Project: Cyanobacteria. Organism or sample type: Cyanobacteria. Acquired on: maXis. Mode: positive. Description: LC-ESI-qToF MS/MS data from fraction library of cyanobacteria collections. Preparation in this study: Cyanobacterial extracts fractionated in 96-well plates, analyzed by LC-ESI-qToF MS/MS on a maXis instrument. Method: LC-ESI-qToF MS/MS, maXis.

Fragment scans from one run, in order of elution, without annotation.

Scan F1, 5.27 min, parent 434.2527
>25%: [326.270 / 434.255]
<25%: [106.051 / 145.063 / 165.114 / 233.186 / 265.168 / 282.195 / 299.278 / 304.196 / 319.078 / 378.724 / 413.307 / 414.305 / 431.188 / 431.247 / 431.749 / 432.369]

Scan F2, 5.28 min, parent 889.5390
>25%: [889.544]
<25%: [233.183 / 234.922 / 400.148 / 429.099 / 469.267 / 474.182 / 487.971 / 494.186 / 500.306 / 514.278 / 563.233 / 592.221 / 676.422 / 715.077 / 823.424 / 885.582 / 886.591]

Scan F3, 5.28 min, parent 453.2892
>25%: [316.201 / 345.721 / 366.279 / 367.278 / 439.218 / 445.271 / 445.779 / 453.290]
<25%: [124.081 / 193.115 / 210.097 / 234.193 / 265.162 / 389.220 / 389.710 / 390.209 / 394.166 / 442.812]

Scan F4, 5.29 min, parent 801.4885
>25%: [801.497]
<25%: [164.078 / 176.099 / 323.158 / 341.218 / 418.866 / 468.289 / 567.341 / 616.424 / 670.570 / 674.777 / 676.456 / 688.876 / 764.450 / 780.185 / 796.542 / 797.550 / 798.543]

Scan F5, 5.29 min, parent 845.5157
>25%: [845.522]
<25%: [92.016 / 147.089 / 179.120 / 210.123 / 234.197 / 390.803 / 530.421 / 545.246 / 551.104 / 754.992 / 765.138 / 784.979 / 808.002 / 811.831 / 824.583 / 837.055 / 841.584]

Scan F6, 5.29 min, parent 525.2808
>25%: [525.285]
<25%: [382.674 / 406.218 / 407.212 / 420.222 / 422.238 / 425.306 / 434.239 / 435.253 / 435.307 / 436.253 / 437.230 / 448.265 / 451.249 / 452.258 / 494.271 / 496.242 / 507.273]

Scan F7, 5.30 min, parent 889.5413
>25%: [889.550]
<25%: [178.120 / 226.168 / 277.236 / 303.225 / 484.080 / 525.236 / 549.386 / 581.274 / 610.444 / 631.737 / 676.440 / 707.799 / 738.367 / 822.367 / 844.673 / 887.142 / 887.990]

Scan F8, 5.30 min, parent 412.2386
>25%: [412.243]
<25%: [121.069 / 125.056 / 132.988 / 133.089 / 161.097 / 177.109 / 199.122 / 202.129 / 243.097 / 244.125 / 263.111 / 279.214 / 311.129 / 375.223 / 383.967 / 409.087 / 409.228]

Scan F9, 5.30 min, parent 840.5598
>25%: [840.572]
<25%: [89.058 / 164.966 / 202.115 / 219.121 / 233.189 / 256.235 / 278.223 / 301.178 / 322.243 / 374.140 / 499.065 / 537.185 / 591.083 / 612.359 / 676.426 / 777.075 / 779.924]

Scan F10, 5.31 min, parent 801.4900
>25%: [801.496]
<25%: [131.067 / 215.103 / 226.957 / 230.103 / 272.156 / 290.181 / 538.824 / 560.426 / 620.750 / 699.352 / 781.508 / 791.264 / 797.542 / 798.457 / 798.555 / 799.546 / 799.857]

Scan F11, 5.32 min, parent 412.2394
>25%: [412.242]
<25%: [121.065 / 133.086 / 151.069 / 174.029 / 199.095 / 211.033 / 242.933 / 265.165 / 271.142 / 325.653 / 337.185 / 345.183 / 371.161 / 397.166 / 409.235 / 409.739 / 410.231]

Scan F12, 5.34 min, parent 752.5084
>25%: [752.513]
<25%: [103.055 / 121.066 / 135.077 / 147.078 / 167.110 / 209.118 / 221.142 / 233.188 / 234.197 / 276.242 / 277.219 / 283.129 / 323.240 / 649.593 / 708.041 / 735.500 / 736.506]

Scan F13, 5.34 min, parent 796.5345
>25%: [796.540]
<25%: [117.068 / 147.079 / 172.042 / 177.111 / 207.143 / 211.133 / 233.192 / 234.198 / 265.168 / 277.215 / 296.265 / 300.907 / 301.173 / 557.316 / 745.370 / 766.795 / 780.510]

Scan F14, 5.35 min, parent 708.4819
>25%: [708.489]
<25%: [122.107 / 133.088 / 134.096 / 147.079 / 177.107 / 177.125 / 224.999 / 233.187 / 276.825 / 277.214 / 319.231 / 375.185 / 568.261 / 579.335 / 641.247 / 691.466 / 692.462]

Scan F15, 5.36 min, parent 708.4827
>25%: [708.489]
<25%: [121.063 / 133.068 / 133.086 / 147.081 / 155.127 / 163.110 / 165.090 / 233.188 / 234.196 / 265.162 / 275.241 / 277.215 / 297.173 / 321.247 / 649.422 / 691.462 / 692.466]

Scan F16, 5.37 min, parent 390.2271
>25%: [390.229]
<25%: [113.076 / 121.066 / 177.112 / 218.100 / 243.126 / 301.170 / 305.044 / 321.133 / 329.139 / 347.144 / 348.703 / 365.213 / 373.667 / 387.222 / 387.726 / 388.155 / 388.230]

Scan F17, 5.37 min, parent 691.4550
>25%: [177.112 / 579.336 / 691.465]
<25%: [121.066 / 131.066 / 133.088 / 149.098 / 165.093 / 175.095 / 221.140 / 233.190 / 253.148 / 259.194 / 265.162 / 277.217 / 303.239 / 365.270 / 397.239]

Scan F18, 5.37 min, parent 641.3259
>25%: [195.110 / 641.330]
<25%: [114.095 / 134.980 / 142.086 / 201.072 / 259.094 / 266.080 / 304.179 / 356.122 / 373.921 / 379.166 / 412.726 / 431.204 / 438.231 / 468.215 / 500.245 / 547.773]

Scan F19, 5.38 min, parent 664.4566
>25%: [664.463]
<25%: [133.086 / 176.850 / 177.108 / 209.114 / 233.191 / 234.190 / 277.217 / 283.008 / 310.199 / 411.146 / 460.094 / 473.891 / 557.208 / 641.781 / 647.433 / 648.428 / 649.433]

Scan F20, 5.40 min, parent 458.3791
>25%: [458.385]
<25%: [117.071 / 144.099 / 147.081 / 148.095 / 236.150 / 278.244 / 319.135 / 322.196 / 325.215 / 333.181 / 373.171 / 380.147 / 390.228 / 413.195 / 420.150 / 425.762 / 455.134]

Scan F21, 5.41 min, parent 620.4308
>25%: [603.412 / 620.435]
<25%: [114.091 / 121.063 / 142.095 / 147.084 / 165.088 / 175.097 / 177.113 / 233.188 / 234.194 / 255.173 / 256.171 / 265.158 / 277.211 / 365.184 / 491.282 / 604.413]

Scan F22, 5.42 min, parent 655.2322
>25%: [655.239]
<25%: [481.231 / 497.212 / 523.198 / 524.208 / 525.220 / 533.219 / 538.256 / 539.224 / 540.232 / 551.227 / 553.208 / 554.216 / 568.233 / 569.231 / 573.367 / 596.226 / 653.369]

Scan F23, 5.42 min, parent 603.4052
>25%: [133.087 / 277.217 / 491.284 / 603.406]
<25%: [177.111 / 209.129 / 219.116 / 233.188 / 265.163 / 278.218 / 279.088 / 297.163 / 309.197 / 321.245 / 322.236 / 353.139 / 471.327 / 492.275]

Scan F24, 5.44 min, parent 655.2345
>25%: [568.229 / 655.241]
<25%: [269.130 / 504.215 / 505.231 / 509.216 / 523.187 / 523.227 / 524.191 / 525.219 / 539.228 / 540.233 / 550.214 / 551.230 / 553.207 / 554.205 / 569.230 / 595.211]

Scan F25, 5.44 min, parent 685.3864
>25%: [685.393]
<25%: [189.056 / 243.057 / 301.172 / 418.874 / 426.847 / 441.297 / 476.264 / 517.333 / 537.130 / 610.724 / 618.352 / 636.071 / 641.367 / 641.454 / 681.893 / 682.257 / 682.974]

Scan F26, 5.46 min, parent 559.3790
>25%: [133.085 / 321.243 / 447.262 / 448.260 / 559.380]
<25%: [147.085 / 163.123 / 177.114 / 209.114 / 221.136 / 233.190 / 277.215 / 303.230 / 323.197 / 359.208 / 449.279 / 550.263 / 557.245]

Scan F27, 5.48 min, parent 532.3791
>25%: [515.357 / 532.383]
<25%: [133.105 / 147.076 / 177.117 / 191.109 / 209.117 / 221.139 / 233.191 / 277.211 / 321.239 / 329.244 / 359.199 / 403.235 / 404.239 / 409.288 / 461.876 / 516.361]

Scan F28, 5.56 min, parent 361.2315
>25%: [361.237]
<25%: [107.967 / 127.038 / 157.994 / 171.005 / 200.029 / 210.025 / 226.959 / 246.163 / 262.143 / 265.106 / 301.172 / 317.214 / 320.128 / 330.748 / 332.161 / 359.217]

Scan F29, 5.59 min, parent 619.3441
>25%: [255.170]
<25%: [114.093 / 134.099 / 142.086 / 143.090 / 147.079 / 183.124 / 187.094 / 254.844 / 254.933 / 256.173 / 334.146 / 354.236 / 365.181 / 411.219 / 434.770 / 515.185 / 617.437]

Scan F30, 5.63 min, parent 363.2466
>25%: [361.235 / 363.251]
<25%: [126.027 / 147.998 / 199.174 / 211.082 / 226.945 / 249.110 / 261.055 / 289.930 / 302.878 / 322.375 / 343.261 / 355.777 / 360.954 / 361.151 / 361.176 / 361.329]

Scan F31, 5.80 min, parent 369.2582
>25%: [338.269 / 369.260]
<25%: [90.920 / 111.116 / 141.126 / 213.018 / 217.163 / 221.241 / 227.129 / 265.116 / 278.124 / 291.185 / 309.835 / 327.197 / 335.320 / 336.214 / 341.100 / 367.220]

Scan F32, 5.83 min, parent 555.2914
>25%: [523.266 / 555.293]
<25%: [168.107 / 272.941 / 320.174 / 410.255 / 435.255 / 436.226 / 437.234 / 440.210 / 449.251 / 461.282 / 465.260 / 467.243 / 468.254 / 481.250 / 510.266 / 551.837]

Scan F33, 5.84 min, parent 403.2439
>25%: [403.245]
<25%: [144.941 / 158.064 / 172.043 / 185.058 / 229.089 / 241.075 / 250.091 / 259.219 / 260.095 / 261.061 / 291.123 / 313.154 / 323.218 / 353.095 / 358.666 / 373.165 / 373.240]

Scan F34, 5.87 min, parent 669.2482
>25%: [669.254]
<25%: [186.112 / 239.120 / 415.155 / 510.216 / 523.209 / 524.199 / 524.255 / 539.227 / 540.232 / 551.227 / 553.215 / 568.233 / 569.229 / 595.213 / 597.266 / 665.312 / 667.247]

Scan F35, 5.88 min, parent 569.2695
>25%: [569.272]
<25%: [176.030 / 183.113 / 299.070 / 377.180 / 428.213 / 449.239 / 477.222 / 493.237 / 496.241 / 509.251 / 519.241 / 525.249 / 526.238 / 537.250 / 554.249 / 555.274 / 567.268]

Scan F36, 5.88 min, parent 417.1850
>25%: [417.186]
<25%: [112.048 / 123.078 / 149.065 / 166.086 / 167.095 / 187.108 / 233.098 / 254.222 / 258.899 / 319.281 / 353.229 / 373.198 / 392.177 / 400.287 / 401.295 / 404.046 / 415.265]

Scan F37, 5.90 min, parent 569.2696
>25%: [569.275]
<25%: [199.126 / 475.244 / 484.885 / 493.228 / 495.233 / 508.252 / 510.262 / 522.219 / 523.226 / 524.243 / 525.245 / 526.250 / 537.245 / 554.252 / 555.252 / 560.374 / 567.252]

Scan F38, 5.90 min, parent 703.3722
>25%: [703.379]
<25%: [129.987 / 157.029 / 186.039 / 271.147 / 314.169 / 331.171 / 397.060 / 433.890 / 553.240 / 555.255 / 565.933 / 666.745 / 685.520 / 699.294 / 700.422 / 701.334 / 701.388]

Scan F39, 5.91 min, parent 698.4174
>25%: [267.148 / 268.154 / 311.181 / 432.188 / 595.248 / 696.435 / 698.422]
<25%: [205.133 / 245.131 / 269.147 / 373.229 / 427.348 / 432.933 / 474.307 / 528.827 / 559.319 / 580.797 / 681.397]

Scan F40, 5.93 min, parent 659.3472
>25%: [659.354]
<25%: [156.073 / 161.098 / 175.089 / 250.192 / 267.920 / 268.138 / 269.148 / 313.172 / 325.071 / 485.222 / 511.172 / 573.376 / 641.367 / 655.391 / 656.389 / 657.376 / 657.421]

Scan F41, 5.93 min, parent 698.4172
>25%: [375.192 / 387.175 / 592.230 / 619.064 / 695.927 / 696.430 / 698.425]
<25%: [176.080 / 183.062 / 301.180 / 340.291 / 373.036 / 430.947 / 431.042 / 460.832 / 570.321 / 582.217 / 670.270]

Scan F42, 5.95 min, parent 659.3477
>25%: [659.352]
<25%: [188.067 / 242.133 / 268.145 / 269.148 / 347.162 / 404.234 / 496.826 / 547.786 / 553.564 / 579.896 / 580.246 / 608.415 / 625.489 / 638.385 / 640.358 / 656.406 / 657.397]

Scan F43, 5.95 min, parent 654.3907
>25%: [133.086 / 267.150 / 341.269 / 637.368 / 654.394]
<25%: [134.092 / 149.973 / 225.097 / 266.086 / 269.149 / 287.161 / 313.179 / 337.127 / 337.233 / 382.845 / 450.868 / 525.236 / 546.218]

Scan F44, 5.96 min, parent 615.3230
>25%: [615.326]
<25%: [117.066 / 174.034 / 186.055 / 201.049 / 202.103 / 227.130 / 269.150 / 306.199 / 347.997 / 378.821 / 400.864 / 414.778 / 426.263 / 523.126 / 594.305 / 612.378 / 613.371]

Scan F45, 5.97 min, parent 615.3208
>25%: [615.326]
<25%: [147.115 / 171.063 / 177.115 / 199.098 / 231.073 / 259.116 / 268.156 / 270.147 / 287.145 / 303.145 / 543.246 / 565.839 / 579.379 / 612.285 / 612.377 / 612.431 / 613.366]

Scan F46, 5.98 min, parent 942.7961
>25%: [480.900 / 482.896 / 484.894 / 486.892]
<25%: [315.016 / 388.961 / 408.946 / 410.943 / 412.940 / 414.932 / 444.922 / 445.928 / 446.923 / 448.920 / 481.902 / 483.897 / 485.896 / 488.876]

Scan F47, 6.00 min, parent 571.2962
>25%: [571.301]
<25%: [138.022 / 215.015 / 226.953 / 289.185 / 330.024 / 444.677 / 487.241 / 499.288 / 526.751 / 537.420 / 559.249 / 562.350 / 568.358 / 569.239 / 569.292 / 569.332 / 569.404]

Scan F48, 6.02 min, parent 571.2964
>25%: [571.300]
<25%: [136.083 / 171.067 / 215.085 / 248.009 / 287.139 / 321.161 / 351.917 / 386.342 / 432.892 / 464.223 / 507.126 / 512.167 / 518.756 / 551.309 / 567.849 / 568.240 / 569.317]

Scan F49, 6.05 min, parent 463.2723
>25%: [463.278]
<25%: [132.972 / 184.000 / 184.033 / 198.924 / 228.132 / 255.951 / 256.951 / 257.953 / 292.917 / 368.067 / 389.213 / 397.131 / 439.718 / 452.300 / 460.764 / 461.314 / 461.765]

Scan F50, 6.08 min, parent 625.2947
>25%: [625.302]
<25%: [148.919 / 151.150 / 283.152 / 418.170 / 421.244 / 451.215 / 465.226 / 466.237 / 485.780 / 494.287 / 538.254 / 539.261 / 551.264 / 579.297 / 580.297 / 581.309 / 582.318]

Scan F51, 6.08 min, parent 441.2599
>25%: [441.262]
<25%: [78.017 / 128.148 / 165.166 / 179.112 / 275.211 / 304.196 / 304.915 / 309.173 / 333.214 / 375.205 / 407.225 / 422.307 / 430.770 / 434.255 / 438.254 / 439.221 / 439.347]

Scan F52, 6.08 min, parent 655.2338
>25%: [509.221 / 568.232 / 655.241]
<25%: [129.989 / 163.080 / 281.013 / 343.147 / 345.181 / 507.225 / 510.213 / 511.238 / 518.189 / 519.201 / 569.228 / 570.250 / 581.196 / 596.223 / 643.673]

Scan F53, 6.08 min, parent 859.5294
>25%: [859.541]
<25%: [120.083 / 156.130 / 184.941 / 241.152 / 387.129 / 448.062 / 449.011 / 525.240 / 553.082 / 686.892 / 764.763 / 773.440 / 801.289 / 819.448 / 853.296 / 856.576 / 857.194]

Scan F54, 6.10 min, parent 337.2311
>25%: [337.234]
<25%: [208.109 / 214.132 / 218.117 / 267.220 / 271.060 / 290.147 / 295.200 / 305.179 / 306.220 / 309.912 / 319.078 / 320.163 / 321.090 / 335.127 / 335.321]

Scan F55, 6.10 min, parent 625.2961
>25%: [581.312 / 625.302]
<25%: [142.104 / 308.082 / 460.248 / 463.293 / 466.116 / 494.264 / 537.019 / 537.231 / 538.251 / 539.256 / 579.290 / 580.260 / 580.294 / 582.299 / 583.303 / 597.272]

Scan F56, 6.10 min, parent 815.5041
>25%: [815.512]
<25%: [221.135 / 226.950 / 276.908 / 289.155 / 344.124 / 407.245 / 433.045 / 459.254 / 491.138 / 541.266 / 551.328 / 678.198 / 749.746 / 794.537 / 810.567 / 812.544 / 813.556]

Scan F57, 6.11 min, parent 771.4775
>25%: [771.488]
<25%: [127.098 / 155.073 / 185.136 / 212.162 / 220.960 / 269.963 / 294.940 / 363.257 / 365.217 / 396.082 / 431.845 / 513.096 / 566.897 / 620.185 / 679.261 / 767.727 / 768.444]

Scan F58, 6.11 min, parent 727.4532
>25%: [727.460]
<25%: [221.135 / 255.076 / 269.137 / 298.884 / 319.165 / 321.240 / 410.078 / 413.259 / 442.871 / 506.316 / 523.217 / 605.228 / 629.808 / 643.325 / 661.601 / 683.859 / 723.471]

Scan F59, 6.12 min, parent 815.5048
>25%: [815.512]
<25%: [117.070 / 126.885 / 281.938 / 368.224 / 391.235 / 403.238 / 450.294 / 499.024 / 562.156 / 599.868 / 630.057 / 655.711 / 678.249 / 683.339 / 689.429 / 811.560 / 813.135]

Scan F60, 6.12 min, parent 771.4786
>25%: [771.485]
<25%: [190.043 / 317.200 / 318.158 / 351.082 / 477.172 / 499.158 / 505.420 / 529.097 / 536.880 / 588.053 / 662.261 / 695.236 / 695.431 / 713.045 / 744.675 / 750.497 / 766.530]

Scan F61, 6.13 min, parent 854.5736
>25%: [226.950 / 717.276 / 852.543 / 854.580]
<25%: [120.083 / 221.135 / 232.145 / 288.688 / 338.220 / 448.218 / 475.187 / 515.896 / 555.265 / 718.849 / 736.064 / 808.386 / 815.782 / 844.776]

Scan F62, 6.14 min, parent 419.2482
>25%: [419.251]
<25%: [121.065 / 140.141 / 177.111 / 200.133 / 253.141 / 275.158 / 311.213 / 365.038 / 382.105 / 403.154 / 407.237 / 409.259 / 416.328 / 416.746 / 417.144 / 417.241 / 417.712]

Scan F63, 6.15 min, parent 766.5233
>25%: [177.130 / 766.527]
<25%: [149.092 / 165.086 / 203.134 / 212.127 / 226.951 / 289.930 / 291.224 / 357.182 / 367.125 / 374.190 / 651.254 / 666.072 / 680.802 / 684.765 / 685.378 / 763.332]

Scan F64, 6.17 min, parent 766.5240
>25%: [766.529]
<25%: [121.067 / 161.098 / 165.094 / 176.117 / 177.110 / 193.117 / 247.202 / 289.246 / 362.927 / 369.168 / 420.240 / 425.207 / 467.264 / 685.373 / 726.870 / 749.502 / 750.534]

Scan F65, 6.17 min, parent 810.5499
>25%: [810.561]
<25%: [133.089 / 165.089 / 165.122 / 175.095 / 191.101 / 226.951 / 247.208 / 291.231 / 301.152 / 337.145 / 385.161 / 428.176 / 523.162 / 534.310 / 534.835 / 619.684 / 621.836]

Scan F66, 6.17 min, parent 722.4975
>25%: [722.501]
<25%: [89.060 / 147.086 / 149.094 / 177.109 / 247.204 / 248.197 / 257.140 / 297.073 / 380.050 / 443.155 / 510.286 / 610.336 / 620.452 / 630.746 / 695.515 / 705.478 / 706.476]

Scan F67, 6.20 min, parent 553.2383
>25%: [553.243]
<25%: [222.136 / 334.202 / 335.102 / 407.168 / 422.247 / 432.821 / 434.213 / 453.230 / 465.198 / 466.184 / 466.223 / 481.257 / 510.260 / 524.211 / 525.210 / 525.245 / 551.350]

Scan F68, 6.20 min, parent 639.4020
>25%: [639.403]
<25%: [155.070 / 186.110 / 217.057 / 226.946 / 235.932 / 301.142 / 301.190 / 305.913 / 369.163 / 370.216 / 406.169 / 555.311 / 563.266 / 569.110 / 586.297 / 605.330 / 620.045]

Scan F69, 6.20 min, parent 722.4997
>25%: [722.500]
<25%: [175.107 / 213.079 / 215.083 / 247.085 / 247.208 / 248.210 / 289.260 / 291.233 / 305.169 / 417.140 / 489.260 / 562.128 / 570.782 / 584.977 / 653.582 / 655.308 / 705.483]

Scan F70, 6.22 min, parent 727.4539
>25%: [727.460]
<25%: [136.086 / 171.069 / 186.091 / 200.102 / 213.108 / 218.047 / 287.144 / 301.173 / 302.179 / 316.017 / 449.053 / 474.285 / 548.247 / 641.339 / 665.117 / 723.507 / 724.510]

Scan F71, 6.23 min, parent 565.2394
>25%: [565.244]
<25%: [301.138 / 339.180 / 362.911 / 434.292 / 493.288 / 494.229 / 504.239 / 509.255 / 519.921 / 521.215 / 522.221 / 523.230 / 536.224 / 537.252 / 547.234 / 550.220 / 550.356]

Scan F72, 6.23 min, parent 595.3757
>25%: [595.377]
<25%: [142.063 / 199.129 / 206.112 / 222.940 / 244.119 / 277.132 / 287.141 / 336.221 / 369.180 / 397.254 / 464.557 / 495.859 / 516.437 / 526.221 / 526.942 / 589.994 / 593.286]

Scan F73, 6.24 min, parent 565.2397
>25%: [565.244]
<25%: [173.135 / 189.045 / 371.178 / 421.215 / 493.218 / 507.198 / 519.233 / 521.216 / 522.224 / 523.223 / 524.214 / 536.239 / 537.240 / 547.236 / 550.225 / 551.222 / 552.212]

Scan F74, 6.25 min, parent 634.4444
>25%: [634.447]
<25%: [90.979 / 133.091 / 160.127 / 191.114 / 211.131 / 238.163 / 255.168 / 257.060 / 287.148 / 292.250 / 309.198 / 347.169 / 354.236 / 409.824 / 603.760 / 617.431 / 618.423]
